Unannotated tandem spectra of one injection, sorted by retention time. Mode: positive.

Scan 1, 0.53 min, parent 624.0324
622.0290=100
540.0045=12
477.9880=6
558.0154=4
475.9917=3
393.9693=3
455.9842=3
624.0309=2
413.9747=2
331.9530=2
541.0055=2
415.9706=2
351.9583=2

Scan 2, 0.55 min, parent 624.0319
622.0289=100
540.0053=11
477.9873=5
558.0147=3
393.9688=3
475.9911=3
455.9861=2
413.9745=2
624.0323=2
541.0062=2
415.9715=2
331.9519=2

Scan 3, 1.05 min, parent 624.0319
622.0288=100
540.0046=12
477.9875=5
558.0136=5
624.0316=3
393.9689=3
475.9919=3
455.9847=3
413.9747=2
415.9705=2
331.9532=2
541.0063=2
351.9592=1
457.9828=1
290.9265=1

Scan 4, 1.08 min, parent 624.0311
622.0284=100
540.0041=11
477.9872=5
558.0145=4
393.9684=3
475.9921=3
624.0302=2
455.9845=2
415.9704=2
331.9518=2
413.9750=2
541.0062=2
351.9584=1

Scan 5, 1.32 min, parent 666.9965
622.0276=100
623.0302=24
540.0058=10
624.0338=5
477.9829=5
373.9539=4
602.0172=4
226.9946=4
572.7244=4
354.9399=4
416.9698=3
455.9864=3
370.9731=3
393.9669=3
461.8954=3
338.3717=3
594.3072=3
606.3711=3
287.8507=3
519.9972=3
309.9514=3
499.2106=3
537.1962=3
626.4120=3
247.9291=3
387.2666=3
582.0131=3
510.7395=3

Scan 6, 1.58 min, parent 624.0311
622.0287=100
540.0052=11
477.9879=6
558.0140=4
393.9688=3
475.9920=3
455.9855=3
624.0318=3
541.0071=2
415.9711=2
331.9516=2
413.9759=2
351.9583=1

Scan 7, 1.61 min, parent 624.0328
622.0290=100
540.0046=11
477.9876=4
558.0150=3
393.9687=3
475.9915=3
624.0303=2
455.9856=2
413.9744=2
331.9514=2
351.9595=2
415.9708=1
541.0058=1
289.9414=1

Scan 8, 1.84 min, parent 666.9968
622.0267=100
623.0305=21
539.9998=13
558.0171=7
477.9838=7
540.0708=5
624.0276=5
621.8360=5
485.9935=5
371.9657=4
269.0855=4
357.1531=4
622.1090=4
433.7244=4
211.9461=4
600.3464=4
411.6779=4
337.1956=3
249.9208=3
520.0087=3
620.0705=3
624.5780=3
415.9678=3
486.2258=3
353.9559=3
624.1558=3
414.0204=3
69.8870=3

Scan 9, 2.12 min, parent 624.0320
622.0286=100
540.0038=11
558.0137=4
477.9880=4
475.9919=3
393.9695=3
455.9858=2
415.9719=2
413.9741=2
624.0325=2
331.9523=1
541.0055=1
351.9572=1

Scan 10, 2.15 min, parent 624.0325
622.0287=100
540.0039=11
477.9870=5
558.0135=3
475.9916=3
393.9684=2
455.9854=2
624.0312=2
413.9750=2
331.9523=2
541.0053=2
415.9716=2
457.9823=1
351.9579=1

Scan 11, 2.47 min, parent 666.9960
622.0256=100
623.0297=22
540.0048=11
558.0145=10
331.9561=9
537.8369=8
621.3032=7
602.0151=7
586.9787=7
524.6559=7
624.0374=6
593.9244=6
614.2184=6
599.1436=6
137.9743=6
477.9891=6
269.9403=6
327.9122=5
415.9775=5
439.1975=5
548.1941=5
288.9377=5
317.1918=5
321.2096=5
413.2520=5
465.1008=5
465.7569=5
553.1666=5

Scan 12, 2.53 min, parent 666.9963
622.0255=100
623.0314=19
558.0097=10
540.0008=9
477.9915=7
602.0146=7
624.0078=6
605.0332=5
558.0916=5
459.0464=5
476.0016=4
501.7725=4
351.9394=4
478.9726=4
507.6558=4
587.7837=4
404.3742=4
379.1732=4
390.9252=4
455.9944=4
207.9570=3
375.8671=3
395.9761=3
413.9679=3
560.1738=3
122.0372=3
514.9082=3
309.9481=3

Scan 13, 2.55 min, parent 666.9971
622.0259=100
623.0327=13
540.0065=10
624.0275=8
622.1074=6
125.9907=6
602.0218=6
349.9694=5
459.0251=4
477.9911=4
394.9877=4
393.9731=4
546.9990=4
629.0520=4
247.9261=4
369.9748=4
440.7112=4
238.9172=4
475.9928=4
659.9744=4
306.9147=4
564.7749=4
249.0009=3
238.9725=3
251.9044=3
400.8045=3
563.7975=3
267.9455=3

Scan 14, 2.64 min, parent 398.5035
115.9589=100
373.9615=28
393.9699=26
133.9692=20
295.1882=19
248.9840=18
269.9972=18
186.9659=17
113.9622=16
229.9166=15
159.9669=14
216.8706=14
265.9576=12
347.9899=12
376.9505=12
230.0988=12
289.9483=12
311.9536=12
328.9244=11
323.2208=11
361.1724=11
147.9545=11
259.8180=11
296.2000=11
326.9834=11
97.9694=10
224.0602=10
328.7838=10

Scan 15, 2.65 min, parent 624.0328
622.0285=100
540.0043=12
477.9869=5
558.0145=5
393.9684=4
475.9916=3
455.9855=3
413.9757=2
331.9526=2
624.0313=2
415.9709=2
541.0048=2
351.9586=1
289.9425=1

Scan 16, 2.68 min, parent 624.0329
622.0286=100
540.0046=11
477.9876=5
558.0139=4
393.9688=3
475.9911=3
455.9863=3
624.0313=2
413.9752=2
541.0073=2
331.9527=2
415.9711=2
351.9586=1
269.9354=1
291.9360=1

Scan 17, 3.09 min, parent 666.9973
622.0263=100
623.0227=20
539.9960=11
624.0241=10
297.2411=9
593.8327=8
411.4358=7
477.9869=7
620.4813=7
370.9504=7
238.1404=6
415.9722=6
357.2019=6
308.9270=6
539.7012=6
326.1402=6
331.9453=6
336.9328=6
266.9312=6
509.0027=6
440.9449=6
603.0349=6
351.9542=5
410.8151=5
481.8480=5
323.2389=5
416.9498=5
621.7197=5

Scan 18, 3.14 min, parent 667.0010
622.0287=100
540.0042=22
623.0291=20
311.7952=9
622.0855=9
558.0186=8
209.0535=7
647.9982=7
641.0190=7
655.7073=7
496.4923=6
331.9491=6
230.8807=6
441.7761=6
541.0071=6
621.8835=6
456.8345=6
428.8780=6
569.7983=6
620.8132=6
395.9998=6
642.0562=6
168.0078=6
315.9648=5
498.7315=5
355.9521=5
431.7934=5
438.7522=5

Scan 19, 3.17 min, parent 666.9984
622.0256=100
623.0275=22
540.0060=15
602.0147=13
624.0244=10
393.9733=9
481.0501=9
285.0520=8
357.2171=7
409.9737=7
496.3241=7
475.9887=7
558.0220=7
466.8735=6
150.9393=6
289.9289=6
470.7470=6
87.1026=6
359.2563=6
562.6797=6
178.9157=6
287.9657=6
603.0276=6
446.0775=6
598.2152=6
263.9842=5
281.0489=5
563.6326=5

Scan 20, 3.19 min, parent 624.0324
622.0287=100
540.0044=11
477.9880=5
558.0146=5
393.9701=4
475.9921=3
455.9846=3
331.9516=2
624.0322=2
415.9706=2
413.9731=2
541.0059=2
289.9416=1
351.9593=1
395.9648=1
269.9359=1

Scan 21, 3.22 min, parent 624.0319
622.0287=100
540.0039=13
477.9879=5
558.0146=4
393.9692=4
475.9920=3
455.9864=3
624.0323=2
413.9753=2
415.9709=2
541.0054=2
331.9516=2
351.9589=1
289.9416=1

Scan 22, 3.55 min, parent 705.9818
644.0104=100
645.0217=27
602.0226=20
705.9777=19
512.7816=17
476.9780=16
286.9547=15
316.8453=15
396.0395=15
548.1155=14
473.1393=14
497.8885=13
139.0412=13
404.7821=13
664.2149=12
355.1800=12
402.3303=12
616.1368=12
379.0804=12
438.8189=12
477.1082=12
490.8083=12
578.0032=11
672.3236=11
432.1405=11
553.9388=11
602.0915=11
398.8734=10

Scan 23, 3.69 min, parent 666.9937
622.0281=100
623.0305=22
540.0029=17
602.0193=16
273.9529=12
382.1479=11
273.0061=10
107.0387=10
329.8303=10
582.5282=10
345.1778=9
101.0599=9
597.0635=9
404.3543=9
477.9973=8
280.8889=8
381.2353=8
435.7595=8
270.8656=8
389.7511=8
427.0029=8
376.0060=8
455.9886=8
472.2922=8
321.2123=7
354.9440=7
507.0092=7
405.9267=7

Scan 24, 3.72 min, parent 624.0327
622.0288=100
540.0043=12
477.9870=6
558.0148=5
455.9852=4
393.9693=3
475.9916=3
415.9708=3
624.0327=3
413.9748=3
331.9535=2
541.0059=2
351.9585=2
289.9421=1
457.9832=1
333.9502=1

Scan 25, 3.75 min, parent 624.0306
622.0287=100
540.0043=10
477.9876=5
558.0153=4
393.9688=3
475.9921=3
455.9860=2
413.9754=2
331.9525=2
624.0316=2
415.9715=2
351.9586=2
541.0073=2
289.9416=1

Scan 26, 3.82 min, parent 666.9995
622.0272=100
623.0245=34
415.9642=17
539.9991=16
475.9960=13
535.8891=13
465.3327=13
330.9431=12
442.3027=12
567.7835=11
393.9732=11
622.0911=11
452.9511=11
525.7314=11
558.0131=11
602.0215=10
428.2361=10
323.1461=9
477.7292=9
570.7477=9
272.8189=9
280.8456=9
330.0071=9
501.0648=9
479.9737=9
480.0000=9
626.0544=9
629.0671=9

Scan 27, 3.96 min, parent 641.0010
602.0184=100
539.9991=22
455.9831=20
384.9784=19
85.0574=15
323.9150=15
477.9947=15
291.9396=14
440.0067=14
579.1320=14
407.9961=13
522.0101=13
399.0439=13
328.9934=13
464.1247=12
484.7633=12
360.1726=12
637.9639=12
431.7193=12
312.8282=12
339.9464=12
471.9254=12
235.0099=11
492.9556=11
593.1506=11
603.0331=11
614.8304=11
410.3363=11

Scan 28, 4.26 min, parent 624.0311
622.0290=100
540.0051=12
477.9880=6
558.0145=4
393.9694=3
475.9923=3
624.0324=3
455.9857=2
331.9539=2
413.9751=2
541.0097=2
415.9709=2
457.9814=1
289.9421=1
351.9594=1
478.9849=1

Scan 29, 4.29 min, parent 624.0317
622.0291=100
540.0040=12
477.9878=4
558.0150=4
393.9707=3
475.9919=3
455.9857=3
624.0328=2
415.9693=2
331.9524=2
413.9755=2
541.0046=2
289.9417=1

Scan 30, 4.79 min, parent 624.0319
622.0289=100
540.0048=13
477.9876=5
558.0155=4
393.9693=3
475.9918=3
455.9860=3
624.0330=2
413.9752=2
541.0046=2
331.9526=2
415.9702=2
351.9589=1
125.9914=1
289.9420=1
333.9459=1
457.9823=1

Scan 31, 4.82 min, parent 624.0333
622.0292=100
540.0046=12
477.9884=5
558.0140=4
475.9914=3
393.9693=3
624.0314=3
331.9530=3
455.9860=3
413.9753=2
415.9709=2
351.9600=2
541.0072=2
457.9825=1
289.9422=1

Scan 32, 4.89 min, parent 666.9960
622.0266=100
623.0267=21
540.0038=12
455.9775=5
624.0248=5
558.0090=5
621.8637=4
477.9726=4
560.0563=4
550.8553=4
246.0300=4
329.9566=4
541.0207=4
478.0117=3
311.9461=3
331.9652=3
399.2740=3
465.2942=3
617.9736=3
337.0533=3
647.3507=3
436.9720=3
439.7604=3
529.9421=3
554.2101=3
210.9229=3
402.7729=3
490.9095=3

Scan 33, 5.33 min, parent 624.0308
622.0287=100
540.0048=12
558.0163=5
477.9873=4
475.9919=4
393.9695=3
455.9843=3
413.9774=2
415.9729=2
331.9533=2
624.0316=2
541.0056=2
457.9833=1
351.9578=1

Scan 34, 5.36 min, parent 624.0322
622.0290=100
540.0051=13
477.9884=5
558.0150=4
393.9692=3
413.9751=3
455.9854=3
415.9706=3
475.9911=3
624.0322=2
331.9514=2
351.9590=2
541.0073=1
269.9352=1
289.9421=1

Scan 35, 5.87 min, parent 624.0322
622.0289=100
540.0047=12
477.9887=5
558.0148=4
455.9853=3
393.9692=3
624.0329=3
475.9923=2
415.9711=2
413.9760=2
331.9520=2
541.0063=2
351.9599=1
457.9808=1
289.9418=1

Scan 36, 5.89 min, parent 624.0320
622.0289=100
540.0048=12
477.9879=4
393.9701=4
558.0150=4
475.9921=3
455.9847=2
624.0324=2
413.9750=2
331.9529=2
415.9706=2
351.9596=1
541.0082=1
457.9807=1

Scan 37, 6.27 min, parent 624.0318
622.0294=100
540.0041=14
477.9895=6
558.0148=5
393.9703=4
475.9931=4
415.9722=3
455.9865=3
624.0322=3
413.9763=3
541.0067=2
331.9535=2
351.9602=2
289.9432=1

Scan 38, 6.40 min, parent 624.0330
622.0289=100
540.0047=12
477.9885=6
558.0148=4
475.9931=3
393.9699=3
455.9850=3
624.0298=3
413.9761=3
351.9582=2
415.9719=2
331.9530=2
541.0069=1
457.9813=1

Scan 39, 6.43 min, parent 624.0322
622.0286=100
540.0054=13
477.9881=5
558.0148=4
393.9691=4
475.9922=4
624.0300=3
455.9866=3
413.9756=2
415.9716=2
541.0060=2
351.9583=2
331.9535=2
289.9418=2
269.9351=1
353.9532=1
287.9463=1

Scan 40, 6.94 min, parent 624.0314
622.0288=100
540.0047=13
477.9866=5
558.0156=5
475.9922=3
393.9688=3
624.0305=3
455.9868=2
415.9704=2
541.0066=2
413.9750=2
331.9523=2
351.9594=1

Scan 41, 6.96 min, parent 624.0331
622.0287=100
540.0051=13
477.9885=5
558.0162=5
393.9688=3
475.9935=3
413.9768=2
624.0322=2
455.9863=2
541.0055=2
415.9708=2
331.9536=2
351.9587=1
289.9431=1
457.9818=1

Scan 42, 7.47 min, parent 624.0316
622.0291=100
540.0048=13
477.9878=5
558.0168=5
475.9922=4
393.9691=3
455.9862=3
624.0311=2
413.9763=2
541.0051=2
331.9533=2
415.9706=2
351.9599=1
457.9831=1
353.9540=1

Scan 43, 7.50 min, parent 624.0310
622.0284=100
540.0047=11
477.9877=5
558.0154=4
393.9680=3
475.9923=3
624.0300=3
455.9858=2
415.9710=2
413.9771=2
351.9594=2
541.0096=2
331.9524=2
289.9415=1

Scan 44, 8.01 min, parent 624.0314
622.0290=100
540.0045=11
477.9869=5
558.0148=4
393.9688=3
624.0304=3
475.9912=3
455.9877=3
415.9707=2
413.9742=2
331.9522=2
351.9586=2
541.0083=1
289.9418=1
125.9911=1

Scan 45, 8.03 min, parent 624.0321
622.0289=100
540.0045=13
477.9881=7
558.0145=3
393.9688=3
475.9909=3
415.9711=2
455.9851=2
624.0319=2
413.9758=2
331.9524=2
541.0083=2
351.9585=1
289.9413=1

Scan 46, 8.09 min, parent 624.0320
622.0289=100
540.0040=12
477.9879=5
558.0141=4
475.9921=3
393.9694=3
624.0333=3
455.9850=3
413.9740=2
331.9518=2
351.9578=2
541.0049=1
415.9727=1
457.9822=1
289.9408=1
269.9372=1

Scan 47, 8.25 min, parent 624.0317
622.0289=100
540.0046=12
477.9883=5
558.0143=4
475.9921=4
455.9847=3
393.9689=2
624.0327=2
413.9742=2
415.9727=2
541.0065=2
289.9427=1
331.9525=1
351.9593=1
353.9546=1
373.9635=1

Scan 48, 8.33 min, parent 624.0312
622.0288=100
540.0046=11
477.9872=6
558.0145=4
475.9929=4
393.9697=3
455.9856=3
624.0321=2
413.9743=2
415.9723=2
541.0058=2
331.9524=2
289.9417=1
351.9572=1

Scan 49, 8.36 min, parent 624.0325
622.0284=100
540.0044=12
477.9885=5
558.0148=5
393.9695=3
455.9851=3
475.9924=3
624.0322=3
415.9704=2
413.9751=2
331.9530=2
541.0063=2
351.9606=1
289.9433=1

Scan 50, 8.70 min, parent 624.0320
622.0287=100
540.0045=13
477.9876=5
558.0142=4
455.9860=4
475.9920=3
393.9697=3
415.9706=3
624.0304=2
331.9517=2
413.9745=2
541.0075=2
351.9592=2
289.9423=1

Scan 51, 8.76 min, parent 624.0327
622.0286=100
540.0036=12
477.9885=6
558.0145=5
475.9926=4
393.9695=3
413.9745=3
455.9861=3
624.0316=2
415.9718=2
331.9528=2
289.9428=2
541.0067=2
351.9601=1
290.9253=1
353.9536=1

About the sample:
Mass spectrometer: maXis
Sample: run type: blank; method: aqueous extract, maXis
Study: Human dataset
Tags: Human, Gastrointestinal tract
Repository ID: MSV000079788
